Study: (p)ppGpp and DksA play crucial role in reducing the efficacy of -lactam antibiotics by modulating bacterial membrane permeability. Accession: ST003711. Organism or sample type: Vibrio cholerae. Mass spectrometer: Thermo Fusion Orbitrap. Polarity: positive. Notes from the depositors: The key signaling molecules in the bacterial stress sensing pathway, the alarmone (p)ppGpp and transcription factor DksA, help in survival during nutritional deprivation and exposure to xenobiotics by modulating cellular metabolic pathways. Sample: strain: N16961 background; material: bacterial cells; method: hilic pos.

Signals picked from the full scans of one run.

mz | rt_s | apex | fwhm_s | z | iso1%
446.119 | 1068 | 3.2e4 | 250 | - | -
183.102 | 1068 | 8.9e3 | 225 | - | -
102.055 | 1068 | 8.9e3 | 202 | - | -
255.243 | 1068 | 8.2e3 | 108 | - | -
143.082 | 1068 | 6.5e3 | 185 | - | -
185.154 | 1070 | 1.4e4 | 217 | - | -
141.091 | 1070 | 1.1e4 | 247 | - | -
276.253 | 1070 | 7.6e3 | 39 | - | -
124.087 | 1070 | 6.1e3 | 78 | - | -
266.839 | 1073 | 7.6e3 | 520 | - | -
217.180 | 1073 | 6.0e3 | 53 | - | -
107.070 | 1075 | 2.4e4 | 753 | - | -
195.123 | 1075 | 1.3e4 | 28 | - | -
125.096 | 1075 | 1.2e4 | 229 | - | -
113.071 | 1075 | 9.4e3 | 321 | - | -
177.112 | 1075 | 6.6e3 | 172 | - | -
256.191 | 1075 | 6.1e3 | 188 | - | -
137.133 | 1077 | 4.3e4 | 327 | - | -
271.227 | 1077 | 1.3e4 | 266 | - | -
211.169 | 1077 | 7.7e3 | 286 | - | -
86.060 | 1078 | 1.0e4 | 181 | - | -
469.277 | 1078 | 7.8e3 | 291 | - | -
537.166 | 1078 | 7.5e3 | 114 | - | -
225.185 | 1078 | 6.0e3 | 75 | - | -
465.143 | 1080 | 6.3e4 | 295 | - | -
139.075 | 1080 | 1.9e4 | 277 | - | -
116.017 | 1080 | 1.9e4 | 524 | - | -
73.065 | 1080 | 1.3e4 | 192 | - | -
195.977 | 1080 | 7.1e3 | 91 | - | -
176.092 | 1080 | 5.7e3 | 16 | - | -
167.107 | 1082 | 1.0e4 | 289 | - | -
546.653 | 1082 | 6.1e3 | 115 | - | -
263.249 | 1084 | 9.2e3 | 34 | - | -
344.743 | 1084 | 5.7e3 | 25 | - | -
355.012 | 1084 | 5.6e3 | 28 | - | -
360.717 | 1084 | 5.6e3 | 16 | - | -
199.169 | 1086 | 8.2e4 | 364 | - | -
288.225 | 1086 | 1.6e4 | 250 | - | -
146.081 | 1086 | 1.2e4 | 320 | - | -
227.201 | 1086 | 8.8e3 | 213 | - | -
163.039 | 1086 | 7.5e3 | 142 | - | -
95.060 | 1086 | 7.0e3 | 167 | - | -
72.045 | 1086 | 6.3e3 | 146 | - | -
284.805 | 1086 | 6.0e3 | 21 | - | -
368.862 | 1086 | 5.8e3 | 130 | - | -
255.232 | 1087 | 1.5e4 | 220 | - | -
283.263 | 1087 | 6.7e3 | 98 | - | -
181.122 | 1087 | 6.7e3 | 185 | - | -
298.221 | 1087 | 5.9e3 | 32 | - | -
75.092 | 1089 | 1.6e4 | 107 | - | -
128.107 | 1089 | 6.8e3 | 158 | - | -
426.694 | 1089 | 6.6e3 | 114 | - | -
171.138 | 1091 | 2.0e4 | 280 | - | -
429.089 | 1091 | 9.0e3 | 94 | - | -
195.088 | 1091 | 8.3e3 | 240 | - | -
98.975 | 1093 | 1.8e4 | 408 | - | -
153.091 | 1093 | 8.4e3 | 140 | - | -
444.405 | 1093 | 6.9e3 | 169 | - | -
217.180 | 1093 | 6.3e3 | 9 | - | -
484.076 | 1093 | 5.9e3 | 34 | - | -
151.112 | 1094 | 8.5e3 | 218 | - | -
123.117 | 1094 | 7.1e3 | 179 | - | -
421.322 | 1094 | 6.3e3 | 247 | - | -
133.079 | 1094 | 5.6e3 | 32 | - | -
141.164 | 1096 | 1.9e4 | 646 | - | -
127.112 | 1096 | 9.4e3 | 130 | - | -
87.044 | 1096 | 8.0e3 | 298 | - | -
466.140 | 1098 | 2.6e4 | 240 | - | -
483.076 | 1098 | 1.7e4 | 353 | - | -
118.069 | 1098 | 1.2e4 | 165 | - | -
141.005 | 1098 | 7.3e3 | 218 | - | -
176.093 | 1098 | 6.6e3 | 44 | - | -
79.021 | 1100 | 6.1e4 | 311 | - | -
127.075 | 1100 | 9.8e3 | 103 | - | -
452.322 | 1100 | 6.9e3 | 147 | - | -
448.117 | 1100 | 6.7e3 | 78 | - | -
334.865 | 1100 | 6.3e3 | 46 | - | -
99.055 | 1100 | 5.7e3 | 82 | - | -
234.243 | 1102 | 1.8e4 | 181 | - | -
171.102 | 1102 | 6.1e3 | 147 | - | -
164.092 | 1102 | 5.7e3 | 11 | - | -
140.115 | 1103 | 1.9e4 | 172 | - | -
371.101 | 1103 | 1.6e4 | 155 | - | -
200.894 | 1103 | 5.6e3 | 53 | - | -
200.173 | 1105 | 1.3e4 | 181 | - | -
269.248 | 1105 | 7.1e3 | 190 | - | -
111.117 | 1107 | 2.6e4 | 295 | - | -
378.681 | 1107 | 6.1e3 | 25 | - | -
447.117 | 1109 | 2.4e4 | 261 | - | -
144.066 | 1109 | 7.5e3 | 261 | - | -
143.107 | 1112 | 1.8e4 | 233 | - | -
111.081 | 1112 | 9.9e3 | 259 | - | -
123.085 | 1112 | 7.2e3 | 241 | - | -
167.143 | 1112 | 7.1e3 | 41 | - | -
153.127 | 1114 | 2.9e4 | 277 | - | -
217.216 | 1114 | 1.1e4 | 201 | - | -
129.091 | 1114 | 7.6e3 | 147 | - | -
122.060 | 1114 | 7.5e3 | 442 | - | -
355.012 | 1114 | 5.9e3 | 34 | - | -
138.920 | 1116 | 8.4e3 | 247 | - | -
104.071 | 1118 | 1.5e4 | 357 | - | -
219.018 | 1118 | 1.5e4 | 195 | - | -
195.123 | 1118 | 1.3e4 | 21 | - | -
160.097 | 1118 | 5.8e3 | 34 | - | -
134.060 | 1118 | 5.7e3 | 112 | - | -
305.252 | 1119 | 2.3e4 | 327 | - | -
466.149 | 1119 | 6.4e3 | 131 | - | -
101.096 | 1121 | 9.2e3 | 98 | - | -
113.060 | 1121 | 7.7e3 | 211 | - | -
185.117 | 1123 | 7.1e3 | 426 | - | -
204.123 | 1123 | 5.6e3 | 21 | - | -
176.093 | 1125 | 7.0e3 | 21 | - | -
121.101 | 1125 | 5.9e3 | 55 | - | -
136.076 | 1126 | 1.3e4 | 265 | - | -
138.136 | 1126 | 6.5e3 | 202 | - | -
294.790 | 1126 | 5.7e3 | 110 | - | -
131.082 | 1128 | 2.3e4 | 753 | - | -
134.081 | 1128 | 1.0e4 | 73 | - | -
190.107 | 1128 | 6.9e3 | 53 | - | -
272.258 | 1128 | 6.5e3 | 62 | - | -
235.190 | 1128 | 5.8e3 | 44 | - | -
345.087 | 1128 | 5.6e3 | 55 | - | -
195.123 | 1130 | 1.2e4 | 21 | - | -
151.097 | 1132 | 1.9e4 | 747 | - | -
200.128 | 1132 | 7.7e3 | 385 | - | -
223.169 | 1132 | 6.2e3 | 80 | - | -
374.686 | 1132 | 6.1e3 | 57 | - | -
124.039 | 1134 | 5.1e4 | 618 | - | -
101.060 | 1134 | 2.8e4 | 353 | - | -
169.122 | 1134 | 1.1e4 | 229 | - | -
84.045 | 1134 | 8.7e3 | 103 | - | -
125.060 | 1134 | 6.8e3 | 128 | - | -
402.668 | 1135 | 6.7e3 | 78 | - | -
171.102 | 1135 | 5.9e3 | 46 | - | -
97.065 | 1135 | 5.7e3 | 35 | - | -
173.117 | 1137 | 7.7e3 | 43 | - | -
217.107 | 1139 | 2.3e4 | 682 | - | -
123.055 | 1141 | 5.9e4 | 716 | - | -
276.253 | 1141 | 8.8e3 | 12 | - | -
188.128 | 1141 | 7.7e3 | 55 | - | -
176.093 | 1141 | 6.4e3 | 9 | - | -
116.107 | 1141 | 6.3e3 | 328 | - | -
152.128 | 1142 | 1.6e4 | 321 | - | -
133.086 | 1142 | 1.5e4 | 229 | - | -
89.060 | 1142 | 1.4e4 | 737 | - | -
263.249 | 1142 | 1.0e4 | 165 | - | -
170.118 | 1142 | 6.6e3 | 275 | - | -
132.066 | 1144 | 1.4e4 | 309 | - | -
142.086 | 1144 | 6.2e3 | 71 | - | -
239.149 | 1144 | 6.2e3 | 76 | - | -
137.071 | 1144 | 6.0e3 | 46 | - | -
380.672 | 1144 | 5.7e3 | 18 | - | -
81.070 | 1146 | 1.9e4 | 250 | - | -
457.272 | 1146 | 7.7e3 | 241 | - | -
328.736 | 1146 | 6.2e3 | 185 | - | -
297.217 | 1148 | 3.0e4 | 188 | - | -
323.299 | 1148 | 7.3e3 | 48 | - | -
114.055 | 1148 | 6.4e3 | 236 | - | -
174.113 | 1149 | 6.7e3 | 364 | - | -
164.136 | 1153 | 1.1e4 | 623 | - | -
145.097 | 1153 | 6.6e3 | 302 | - | -
372.830 | 1153 | 6.0e3 | 87 | - | -
274.827 | 1155 | 6.0e3 | 23 | - | -
138.055 | 1157 | 6.3e3 | 69 | - | -
376.788 | 1157 | 6.2e3 | 14 | - | -
173.092 | 1157 | 5.7e3 | 23 | - | -
272.222 | 1158 | 9.4e3 | 25 | - | -
157.086 | 1158 | 8.3e3 | 440 | - | -
126.055 | 1158 | 7.2e3 | 305 | - | -
199.133 | 1158 | 6.3e3 | 44 | - | -
141.066 | 1158 | 5.7e3 | 30 | - | -
298.221 | 1158 | 5.7e3 | 37 | - | -
110.060 | 1160 | 6.8e3 | 117 | - | -
96.045 | 1160 | 6.3e3 | 147 | - | -
299.258 | 1162 | 2.0e4 | 11 | - | -
195.123 | 1162 | 1.5e4 | 41 | - | -
295.227 | 1162 | 8.1e3 | 7 | - | -
440.268 | 1162 | 8.0e3 | 9 | - | -
127.087 | 1162 | 7.2e3 | 206 | - | -
410.720 | 1162 | 6.0e3 | 112 | - | -
266.839 | 1162 | 5.7e3 | 83 | - | -
375.079 | 1164 | 1.3e4 | 9 | - | -
447.054 | 1164 | 8.9e3 | 7 | - | -
389.095 | 1165 | 3.9e4 | 9 | 1 | 16
373.121 | 1165 | 1.6e4 | 7 | - | -
463.028 | 1165 | 1.2e4 | 9 | - | -
137.107 | 1165 | 7.0e3 | 114 | - | -
403.111 | 1167 | 3.4e4 | 9 | - | -
477.043 | 1167 | 8.5e3 | 9 | - | -
334.303 | 1167 | 7.6e3 | 183 | - | -
283.225 | 1167 | 7.2e3 | 51 | - | -
186.149 | 1167 | 6.1e3 | 27 | - | -
185.092 | 1167 | 6.0e3 | 82 | - | -
364.733 | 1169 | 6.4e3 | 60 | - | -
166.086 | 1171 | 1.7e4 | 751 | - | -
176.093 | 1171 | 1.4e4 | 50 | - | -
226.180 | 1171 | 1.3e4 | 41 | - | -
257.248 | 1171 | 9.9e3 | 167 | - | -
126.066 | 1171 | 5.8e3 | 62 | - | -
276.196 | 1173 | 9.2e4 | 14 | 1 | 18
332.162 | 1173 | 4.0e4 | 14 | 1 | 16
490.265 | 1173 | 9.6e3 | 9 | - | -
446.239 | 1173 | 8.9e3 | 7 | - | -
110.071 | 1173 | 7.4e3 | 62 | - | -
174.077 | 1173 | 6.3e3 | 25 | - | -
484.254 | 1174 | 6.8e4 | 11 | 1 | 28
644.494 | 1174 | 5.0e4 | 7 | 1 | 39
746.563 | 1174 | 3.9e4 | 9 | 1 | 34
688.521 | 1174 | 3.2e4 | 7 | 1 | 49
327.008 | 1174 | 2.8e4 | 14 | - | -
732.547 | 1174 | 2.4e4 | 7 | - | -
150.113 | 1174 | 2.3e4 | 206 | - | -
228.196 | 1174 | 2.2e4 | 9 | - | -
484.385 | 1174 | 2.2e4 | 7 | - | -
818.360 | 1174 | 2.1e4 | 11 | - | -
790.589 | 1174 | 2.1e4 | 7 | - | -
572.437 | 1174 | 1.9e4 | 9 | - | -
528.411 | 1174 | 1.9e4 | 9 | - | -
194.154 | 1174 | 1.8e4 | 18 | - | -
616.463 | 1174 | 1.6e4 | 7 | - | -
664.463 | 1174 | 1.3e4 | 7 | - | -
660.490 | 1174 | 1.3e4 | 7 | - | -
498.400 | 1174 | 1.2e4 | 7 | - | -
310.201 | 1174 | 1.1e4 | 12 | - | -
318.843 | 1174 | 1.1e4 | 64 | - | -
212.165 | 1174 | 1.1e4 | 39 | - | -
294.206 | 1174 | 1.0e4 | 12 | - | -
704.516 | 1174 | 9.8e3 | 7 | - | -
330.264 | 1174 | 9.7e3 | 16 | - | -
331.002 | 1174 | 9.2e3 | 18 | - | -
577.372 | 1174 | 8.8e3 | 9 | - | -
173.082 | 1174 | 8.0e3 | 20 | - | -
177.055 | 1174 | 7.0e3 | 176 | - | -
512.416 | 1176 | 7.9e4 | 9 | 1 | 29
468.390 | 1176 | 7.7e4 | 9 | 1 | 31
658.510 | 1176 | 7.5e4 | 7 | 1 | 39
343.296 | 1176 | 7.2e4 | 7 | 1 | 22
600.468 | 1176 | 6.8e4 | 7 | 1 | 29
556.442 | 1176 | 6.8e4 | 9 | 1 | 36
584.473 | 1176 | 6.3e4 | 9 | 1 | 32
702.536 | 1176 | 5.4e4 | 9 | 1 | 43
628.499 | 1176 | 5.2e4 | 9 | 1 | 37
432.238 | 1176 | 5.1e4 | 11 | 1 | 35
169.134 | 1176 | 4.3e4 | 36 | - | -
672.526 | 1176 | 3.6e4 | 9 | - | -
590.426 | 1176 | 3.3e4 | 9 | - | -
346.277 | 1176 | 2.7e4 | 9 | - | -
329.005 | 1176 | 2.6e4 | 16 | - | -
716.552 | 1176 | 2.5e4 | 7 | - | -
634.453 | 1176 | 2.5e4 | 9 | - | -
678.479 | 1176 | 2.2e4 | 9 | - | -
209.165 | 1176 | 2.0e4 | 12 | - | -
440.358 | 1176 | 1.9e4 | 7 | - | -
238.180 | 1176 | 1.8e4 | 12 | - | -
278.175 | 1176 | 1.8e4 | 11 | - | -
722.505 | 1176 | 1.7e4 | 7 | - | -
267.172 | 1176 | 1.7e4 | 11 | - | -
403.233 | 1176 | 1.5e4 | 11 | - | -
547.361 | 1176 | 1.5e4 | 9 | - | -
396.332 | 1176 | 1.5e4 | 7 | - | -
503.335 | 1176 | 1.5e4 | 12 | - | -
620.437 | 1176 | 1.4e4 | 9 | - | -
760.578 | 1176 | 1.4e4 | 7 | - | -
532.385 | 1176 | 1.3e4 | 7 | - | -
561.376 | 1176 | 1.1e4 | 7 | - | -
288.253 | 1176 | 1.1e4 | 9 | - | -
111.067 | 1176 | 8.3e3 | 101 | - | -
286.238 | 1176 | 8.1e3 | 593 | - | -
394.289 | 1176 | 7.8e3 | 21 | - | -
314.269 | 1176 | 6.7e3 | 21 | - | -
496.421 | 1178 | 8.3e4 | 11 | 1 | 30
540.447 | 1178 | 8.0e4 | 11 | 1 | 36
452.395 | 1178 | 6.6e4 | 9 | 1 | 25
394.353 | 1178 | 6.1e4 | 7 | 1 | 22
424.363 | 1178 | 5.6e4 | 9 | 1 | 20
293.175 | 1178 | 5.3e4 | 11 | - | -
205.086 | 1178 | 4.9e4 | 11 | - | -
546.400 | 1178 | 3.9e4 | 7 | - | -
408.368 | 1178 | 3.8e4 | 9 | - | -
473.265 | 1178 | 3.3e4 | 9 | 1 | 27
502.374 | 1178 | 3.3e4 | 7 | - | -
380.337 | 1178 | 3.2e4 | 9 | - | -
371.327 | 1178 | 3.1e4 | 7 | - | -
208.170 | 1178 | 3.0e4 | 12 | - | -
307.190 | 1178 | 3.0e4 | 9 | - | -
415.212 | 1178 | 2.3e4 | 11 | - | -
458.348 | 1178 | 2.0e4 | 7 | - | -
210.185 | 1178 | 1.9e4 | 11 | - | -
223.096 | 1178 | 1.8e4 | 12 | - | -
331.131 | 1178 | 1.6e4 | 9 | - | -
458.384 | 1178 | 1.4e4 | 9 | - | -
237.196 | 1178 | 1.2e4 | 16 | - | -
459.308 | 1178 | 1.2e4 | 9 | - | -
316.285 | 1178 | 1.0e4 | 9 | - | -
351.330 | 1178 | 9.7e3 | 18 | - | -
517.350 | 1178 | 8.9e3 | 7 | - | -
353.079 | 1180 | 4.4e4 | 11 | - | -
149.060 | 1180 | 4.1e4 | 9 | - | -
315.123 | 1180 | 4.1e4 | 9 | - | -
332.149 | 1180 | 3.8e4 | 9 | - | -
343.154 | 1180 | 3.5e4 | 9 | - | -
163.075 | 1180 | 3.2e4 | 9 | - | -
318.206 | 1180 | 2.5e4 | 9 | - | -
360.181 | 1180 | 2.1e4 | 7 | - | -
507.228 | 1180 | 2.1e4 | 9 | - | -
352.321 | 1180 | 1.9e4 | 12 | 1 | 33
381.110 | 1180 | 1.8e4 | 7 | - | -
402.956 | 1180 | 1.7e4 | 9 | - | -
364.342 | 1180 | 1.7e4 | 9 | - | -
306.300 | 1180 | 1.6e4 | 18 | - | -
335.014 | 1180 | 1.6e4 | 9 | - | -
699.007 | 1180 | 1.6e4 | 7 | - | -
298.057 | 1180 | 1.5e4 | 9 | - | -
404.956 | 1180 | 1.4e4 | 9 | - | -
425.305 | 1180 | 1.3e4 | 9 | - | -
313.143 | 1180 | 1.3e4 | 7 | - | -
300.290 | 1180 | 1.3e4 | 9 | - | -
148.025 | 1180 | 1.3e4 | 9 | - | -
399.358 | 1180 | 1.2e4 | 7 | - | -
269.027 | 1180 | 1.1e4 | 9 | - | -
272.258 | 1180 | 9.5e3 | 14 | - | -
222.112 | 1180 | 9.4e3 | 105 | - | -
382.332 | 1180 | 9.0e3 | 7 | - | -
320.316 | 1180 | 8.8e3 | 27 | - | -
321.206 | 1180 | 8.8e3 | 7 | - | -
368.220 | 1180 | 7.0e3 | 11 | - | -
113.082 | 1180 | 6.7e3 | 51 | - | -
133.079 | 1180 | 6.4e3 | 14 | - | -
356.352 | 1181 | 7.0e4 | 16 | 1 | 27
251.981 | 1181 | 7.0e4 | 16 | - | -
338.342 | 1181 | 6.9e4 | 14 | 1 | 23
367.238 | 1181 | 5.6e4 | 11 | 1 | 27
384.347 | 1181 | 5.3e4 | 14 | 1 | 23
394.308 | 1181 | 4.6e4 | 14 | 1 | 19
125.107 | 1181 | 4.3e4 | 18 | - | -
409.272 | 1181 | 3.7e4 | 16 | 1 | 22
388.342 | 1181 | 3.5e4 | 14 | 1 | 25
414.406 | 1181 | 3.1e4 | 16 | 1 | 22
253.979 | 1181 | 2.7e4 | 16 | - | -
422.303 | 1181 | 2.4e4 | 16 | 1 | 28
225.196 | 1181 | 2.0e4 | 23 | - | -
442.400 | 1181 | 1.9e4 | 18 | - | -
191.104 | 1181 | 1.7e4 | 43 | - | -
88.022 | 1181 | 1.7e4 | 9 | - | -
336.326 | 1181 | 1.2e4 | 9 | - | -
410.374 | 1181 | 1.1e4 | 11 | - | -
223.969 | 1181 | 8.3e3 | 7 | - | -
284.805 | 1181 | 6.1e3 | 94 | - | -
429.240 | 1183 | 4.7e4 | 12 | 1 | 32
449.338 | 1183 | 9.4e3 | 14 | - | -
311.164 | 1183 | 8.6e3 | 11 | - | -
303.289 | 1183 | 7.1e3 | 11 | - | -
282.279 | 1183 | 6.7e3 | 21 | - | -
546.653 | 1183 | 6.3e3 | 82 | - | -
269.211 | 1183 | 6.0e3 | 36 | - | -
569.364 | 1185 | 1.5e4 | 14 | - | -
235.123 | 1185 | 9.5e3 | 7 | - | -
224.107 | 1185 | 9.3e3 | 9 | - | -
122.097 | 1185 | 8.2e3 | 46 | - | -
416.374 | 1185 | 8.1e3 | 11 | - | -
399.347 | 1185 | 7.7e3 | 12 | - | -
269.100 | 1187 | 1.4e4 | 16 | - | -
447.347 | 1187 | 1.3e4 | 16 | - | -
457.272 | 1187 | 1.1e4 | 16 | - | -
384.772 | 1187 | 1.0e4 | 11 | - | -
134.071 | 1187 | 6.3e3 | 41 | - | -
174.160 | 1189 | 9.1e4 | 169 | 1 | 10
353.222 | 1189 | 5.1e4 | 14 | 1 | 32
531.408 | 1189 | 3.2e4 | 20 | 1 | 32
427.378 | 1189 | 1.9e4 | 20 | - | -
444.405 | 1189 | 1.5e4 | 25 | - | -
97.076 | 1189 | 8.7e3 | 59 | - | -
199.192 | 1189 | 7.2e3 | 83 | - | -
465.334 | 1189 | 6.8e3 | 12 | - | -
156.138 | 1189 | 6.7e3 | 18 | - | -
170.154 | 1190 | 1.4e4 | 28 | - | -
462.361 | 1190 | 1.4e4 | 25 | - | -
352.762 | 1190 | 7.0e3 | 73 | - | -
181.170 | 1192 | 8.1e4 | 16 | 1 | 10
169.076 | 1192 | 1.0e4 | 12 | - | -
690.507 | 1192 | 8.8e3 | 23 | - | -
328.736 | 1192 | 7.3e3 | 64 | - | -
237.233 | 1194 | 2.2e4 | 11 | - | -
195.186 | 1196 | 8.4e4 | 12 | 1 | 12
139.123 | 1196 | 4.0e4 | 28 | - | -
223.217 | 1196 | 1.8e4 | 12 | - | -
209.201 | 1196 | 1.7e4 | 12 | - | -
378.681 | 1196 | 1.0e4 | 73 | - | -
288.290 | 1197 | 2.7e4 | 25 | - | -
708.512 | 1197 | 6.0e3 | 16 | - | -
663.454 | 1199 | 8.1e4 | 21 | 1 | 44
721.507 | 1199 | 6.1e4 | 21 | 1 | 51
515.413 | 1199 | 4.5e4 | 21 | 1 | 32
701.410 | 1199 | 3.0e4 | 21 | 1 | 41
167.154 | 1199 | 2.5e4 | 25 | - | -
153.139 | 1199 | 2.3e4 | 27 | - | -
573.466 | 1199 | 1.9e4 | 21 | 1 | 37
483.291 | 1199 | 1.0e4 | 27 | - | -
286.777 | 1199 | 8.9e3 | 91 | - | -
410.720 | 1199 | 7.8e3 | 69 | - | -
